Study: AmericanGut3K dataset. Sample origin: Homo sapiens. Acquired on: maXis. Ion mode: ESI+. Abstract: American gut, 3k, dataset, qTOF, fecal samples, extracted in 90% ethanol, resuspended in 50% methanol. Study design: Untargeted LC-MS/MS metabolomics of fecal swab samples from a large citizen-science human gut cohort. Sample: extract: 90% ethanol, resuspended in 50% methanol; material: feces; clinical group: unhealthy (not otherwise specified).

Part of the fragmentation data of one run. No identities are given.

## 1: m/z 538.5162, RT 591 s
strong (>30%): 264.2678 282.2790
medium (5-30%): 87.0436 236.2376 252.2657 256.2550 265.2699 283.2794 299.3014 502.5064 520.5143 521.5202 522.5153
weak (<5%): 97.0988 133.0873 137.1256 161.1329 181.1094 183.1758 198.9094 224.2417 225.0572 263.2456 268.9832 284.2871 306.1496 318.7904 381.8055 420.2340 457.3234 487.3598 490.4985 520.9200 536.3221 536.5302 536.5670

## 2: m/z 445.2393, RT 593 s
strong (>30%): 445.2379
medium (5-30%): 121.1005 302.9724 341.1855 399.2371 400.2425 424.9910 443.3050

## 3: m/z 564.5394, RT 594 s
strong (>30%): 264.2689 546.5259 561.3239
medium (5-30%): 252.2673 262.2468 265.2790 281.2935 282.2780 310.3092 515.3189 528.5084 546.4804 547.5266 562.3275
weak (<5%): 97.0993 120.0916 123.1149 129.0861 135.1190 141.1293 171.1396 245.2261 249.2208 266.2649 280.2294 282.2465 283.2616 327.3343 328.3054 458.2832 515.7578 544.4873 546.4301 561.5054 562.4820 564.5374

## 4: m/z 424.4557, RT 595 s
strong (>30%): 424.4506
medium (5-30%): 347.0969
weak (<5%): 81.0664 83.0860 116.1038 117.0901 128.0615 200.2071 203.1713 213.1866 219.1367 256.2596 341.3635 420.8352

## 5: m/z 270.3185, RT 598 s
strong (>30%): 270.3151
medium (5-30%): 148.0918 227.2452 232.2804

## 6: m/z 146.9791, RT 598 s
strong (>30%): 123.9625
medium (5-30%): 122.9584 125.9645 133.9585 146.9794

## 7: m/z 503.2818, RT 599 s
strong (>30%): 503.2842
medium (5-30%): 87.0431 109.1010 117.0231 135.0827 168.0358 242.2867 261.0621 399.2602 416.9673 457.2668 468.2944 498.7060 501.3700
weak (<5%): 501.4276

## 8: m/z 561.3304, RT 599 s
strong (>30%): 264.2673 546.5233 559.3820
medium (5-30%): 252.2694 265.2718 282.2794 283.2810 457.2874 515.3207 526.2581 528.5302 558.4164 559.5272
weak (<5%): 81.0714 85.1222 107.0863 123.1102 124.0897 139.1418 177.1148 185.1196 199.0441 226.1134 245.2274 249.9768 255.2272 262.2523 263.2473 281.2996 341.1998 458.2588 459.2925 473.2559 516.3190 516.5269 547.5090

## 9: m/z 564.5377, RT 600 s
strong (>30%): 264.2684 546.5214
medium (5-30%): 265.2704 282.2797 283.2811 310.3135 528.5049 546.3177 547.5224 561.3165 562.3253
weak (<5%): 83.0828 109.0972 111.1182 121.1023 125.0357 138.0943 252.2720 253.2327 261.2059 266.2697 270.2241 281.2949 294.2328 299.1454 299.3033 311.3117 350.1759 411.2716 457.2899 479.3136 529.5057 548.5469 557.8049 562.3689 562.5059

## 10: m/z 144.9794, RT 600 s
strong (>30%): 121.9649 144.9809
medium (5-30%): 131.9619
weak (<5%): 133.9560

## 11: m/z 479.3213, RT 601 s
strong (>30%): 98.9825 479.3228
medium (5-30%): 87.0404 177.1137 262.9932 267.1640 311.1430 311.2963 312.1358 436.3544 459.4123 460.2728
weak (<5%): 228.1922 435.3428

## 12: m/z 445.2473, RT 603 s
strong (>30%): 399.2352 443.2991 443.3289
medium (5-30%): 87.0452 90.9745 177.1620 193.0863 221.1807 227.2021 329.1399 341.2108 345.1739 370.1179 440.8668 443.2598

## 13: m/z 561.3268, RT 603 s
strong (>30%): 559.3778 561.3250
medium (5-30%): 108.0857 175.1441 282.2827 291.1132 310.3094 457.2774 515.3253 516.3309 558.3546
weak (<5%): 110.0978 132.1070 229.0316 276.8397 279.2332 354.2501 457.3401 473.2696 501.2292 503.3338 504.4725 517.3229 523.0316 528.5200 546.5357 555.1099 558.0930 558.3965 559.5014

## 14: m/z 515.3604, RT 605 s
strong (>30%): 256.2636 264.2647 276.8133 283.2109 283.2643 293.1383 411.2620 469.2997 479.3238 511.9361 512.1819 513.2372 513.3457 513.3840 513.4217 513.4623

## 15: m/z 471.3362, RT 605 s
strong (>30%): 471.3319
medium (5-30%): 118.0889 135.1170 177.1155 212.1309 230.2495 367.1504 446.3135 468.4878 469.5349
weak (<5%): 312.2282

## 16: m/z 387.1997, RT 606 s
strong (>30%): 387.1998
medium (5-30%): 283.1533 341.1876 342.1942 366.1417 371.2100 385.2508 385.2976
weak (<5%): 100.0799 285.0560 304.3129 339.3459 369.3101 384.2450 385.1634

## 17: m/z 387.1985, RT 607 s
strong (>30%): 387.1971
medium (5-30%): 258.7877 259.2431 308.1421 341.1891 385.2000 385.2261 385.2561
weak (<5%): 371.2257 385.3057

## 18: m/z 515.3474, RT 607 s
strong (>30%): 515.3513
medium (5-30%): 81.0713 112.9974 144.0920 176.0703 249.1401 256.2632 283.2642 336.8118 426.2905 469.3220 512.5116 513.2597 513.3414
weak (<5%): 333.2740 431.3563 513.3763

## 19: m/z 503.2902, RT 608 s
strong (>30%): 503.2829
medium (5-30%): 353.2354 412.2834 457.2744 477.0065 501.3279 501.3763
weak (<5%): 268.2251 487.3568

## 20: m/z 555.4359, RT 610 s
strong (>30%): 327.2257 555.4369
medium (5-30%): 157.0791 174.9354 177.1084 231.1714 254.2617 273.1802 274.1759 282.2881 296.9322 301.7246 327.1805 328.2258 384.9817 387.1785 437.2541 455.2201 509.5189 515.0082 530.8498 552.4428 553.2869 553.3509 553.8340 553.8647
weak (<5%): 220.1284 250.2426 261.1735 276.1102 297.2952 495.2579 511.3797 553.4782

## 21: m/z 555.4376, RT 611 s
strong (>30%): 273.1864 327.2267 555.4354
medium (5-30%): 87.0453 122.8307 133.0838 177.1108 181.0818 204.1340 250.2044 252.2729 274.1577 311.2910 327.3878 328.2296 345.2348 372.2440 451.0229 489.9631 531.3582 552.3580 553.2860 553.3637 553.4227 553.8647
weak (<5%): 174.0962 259.2343 275.9151 329.2376 347.1840

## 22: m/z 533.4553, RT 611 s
strong (>30%): 531.3864 533.4592
medium (5-30%): 103.1333 157.1189 170.1064 177.0345 236.2165 237.2187 264.1190 271.1498 336.8039 337.1557 382.7950 417.2104 444.3712 465.9286 487.3192 489.7901 507.8127 530.9407 531.2771 531.3436 531.4919

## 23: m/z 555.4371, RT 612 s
strong (>30%): 555.4383
medium (5-30%): 87.0427 148.0925 203.0662 238.2464 250.2654 264.2733 273.1784 274.1784 278.2864 327.2247 328.2216 488.5616
weak (<5%): 87.0248 87.0746 117.0893 133.0848 226.1328 227.0041 241.0843 262.1796 267.2660 268.3026 283.2611 355.0522 372.1039 386.9887 509.2588 534.3730 534.5408 535.5200 552.3654 553.3181 553.3399 553.4833 553.8774

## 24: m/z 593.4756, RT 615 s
strong (>30%): 593.4800
medium (5-30%): 133.0830 280.2667 291.2321 355.1874 545.3677 574.5001 590.0870 590.3569 591.3641 591.5231 591.9003
weak (<5%): 310.2984 311.2898 533.9927 590.5476

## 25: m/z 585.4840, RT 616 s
strong (>30%): 585.4880
medium (5-30%): 83.0840 145.9038 245.1338 281.2603 305.2458 331.2234 337.0972 344.2911 582.2625 582.3686 582.5547 583.2764 583.3777
weak (<5%): 103.0379 152.1525 263.2375 368.2609 385.2474 523.2375 526.0071 558.0067 583.4963

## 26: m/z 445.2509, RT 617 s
strong (>30%): 399.2278 443.2965
medium (5-30%): 148.1144 296.3346 341.1887 399.1855 401.2428 402.2499 443.4450

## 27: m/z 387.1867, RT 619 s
strong (>30%): 341.1967 385.2558
medium (5-30%): 192.0746 205.1989 385.2910

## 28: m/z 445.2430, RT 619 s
strong (>30%): 445.2394
medium (5-30%): 308.1660 399.2292 401.7238 403.2079 443.2639 443.3030 443.3400
weak (<5%): 141.1626 151.1093 223.0598 250.0613 287.1557 309.2022 357.1863 383.6933

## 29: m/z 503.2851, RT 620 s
strong (>30%): 503.2832
medium (5-30%): 363.0763 445.2535 457.2596 501.3380 501.3693 501.4157
weak (<5%): 131.0849 229.1337 283.2272 357.1877 399.2331 431.1003 459.2853 500.4855 501.2965 501.5542

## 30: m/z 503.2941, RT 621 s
strong (>30%): 87.0457 316.9461 400.2486 447.2688 455.9877 457.2669 459.2844 460.9681 465.2953 468.3232 487.4961 501.2657 501.3437
medium (5-30%): 460.3533

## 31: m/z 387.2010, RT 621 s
strong (>30%): 387.1993
medium (5-30%): 325.9636 341.1956 371.2287 384.2751 385.2470 385.3072
weak (<5%): 80.9469 385.3769

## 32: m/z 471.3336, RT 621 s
strong (>30%): 471.3273
medium (5-30%): 95.0642 469.4057
weak (<5%): 332.7822 409.1766 468.3630 468.4149 469.3132 469.4470

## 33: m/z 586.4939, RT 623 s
strong (>30%): 586.4888
medium (5-30%): 161.1193 165.1730 168.1195 282.2729 305.2473 306.2726 307.2033 344.1752 391.1456 532.4152 553.8290 565.3840 567.4224 567.5159 582.2114 583.2744 583.4017 584.8885

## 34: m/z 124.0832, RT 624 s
strong (>30%): 124.0865
medium (5-30%): 107.0639

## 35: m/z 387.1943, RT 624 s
strong (>30%): 133.1076 147.1223 266.9403 341.0746 341.1931 385.2257 385.2631
medium (5-30%): 200.0656 342.1902 350.2436 371.2328

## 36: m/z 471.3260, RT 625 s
strong (>30%): 471.3310
medium (5-30%): 84.0796 140.9583 399.2329 428.9706 468.5245
weak (<5%): 177.1109 417.6887 469.2365 469.3110

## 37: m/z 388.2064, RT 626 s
strong (>30%): 219.0567 341.1972 341.2295 386.2654
medium (5-30%): 297.2171 341.9742

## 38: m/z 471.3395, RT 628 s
strong (>30%): 84.0812 115.9586 117.9551 264.7237 283.2859 311.1885 351.7866 404.9739 426.9774 428.2772 468.4197 468.4835 469.3159 469.4167

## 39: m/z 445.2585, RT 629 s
strong (>30%): 443.2980 443.3359
medium (5-30%): 139.0696 235.1446 327.2921 341.1922 399.2267 442.3220 442.3533 443.2039

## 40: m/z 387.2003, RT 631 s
strong (>30%): 387.1983
medium (5-30%): 214.0903 316.9828 339.3447 341.1958 348.2856 367.0172 371.2402 385.1351 385.2444 385.2900
weak (<5%): 347.9489 369.3950

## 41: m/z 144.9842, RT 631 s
strong (>30%): 121.9660
medium (5-30%): 131.9595 144.9806

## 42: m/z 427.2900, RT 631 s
strong (>30%): 115.9611 171.1396 199.1366 310.9446 311.1608 311.2941 386.9858 407.3594 425.2980 425.3318
